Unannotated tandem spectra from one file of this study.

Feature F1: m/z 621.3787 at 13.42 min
107.082:4661,
124.109:10000,
181.142:8701,
198.099:4558,
224.122:5234,
225.132:8926,
381.197:8130,
438.254:8794,
439.239:7451,
440.256:5132

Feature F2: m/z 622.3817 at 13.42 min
621.380:10000,
622.383:4119

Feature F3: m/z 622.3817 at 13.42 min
107.070:4878,
109.059:4568,
109.096:4446,
198.110:6064,
234.093:5903,
237.141:6157,
256.163:5562,
381.185:10000,
396.203:6875,
439.259:7720

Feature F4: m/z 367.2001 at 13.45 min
365.202:320,
367.201:10000

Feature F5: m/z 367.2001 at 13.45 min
106.066:7393,
108.078:7520,
129.069:5986,
144.076:6772,
214.085:5625,
236.106:5015,
255.150:5508,
278.111:4778,
307.143:10000,
367.197:7993

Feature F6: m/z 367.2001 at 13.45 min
182.092:3884,
194.088:3047,
222.087:5210,
222.117:3252,
248.140:3362,
261.139:2908,
262.124:3071,
296.153:3318,
307.149:10000,
367.198:4861

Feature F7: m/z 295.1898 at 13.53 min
291.196:553,
295.192:10000

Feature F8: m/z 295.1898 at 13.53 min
144.081:9556,
152.107:6982,
210.126:6455,
222.127:10000,
224.138:3833,
236.142:7993,
237.140:3567,
250.155:5767,
268.168:3831,
279.184:3713

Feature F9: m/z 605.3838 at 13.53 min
605.385:10000

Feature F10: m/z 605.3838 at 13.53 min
111.075:3455,
123.102:3311,
128.062:4426,
169.141:4529,
197.092:3252,
209.101:8984,
224.131:4558,
237.139:10000,
251.161:3569,
501.260:3181

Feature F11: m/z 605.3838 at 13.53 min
124.118:3291,
144.083:4321,
211.117:3040,
214.123:3250,
237.132:10000,
262.107:4919,
277.161:2842,
451.298:5181,
576.350:2861,
605.390:5166

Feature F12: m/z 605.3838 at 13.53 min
110.099:7729,
111.101:10000,
124.116:6738,
138.124:8354,
140.102:8052,
145.084:7476,
237.132:6768,
253.157:8232,
485.252:9028,
605.383:9180
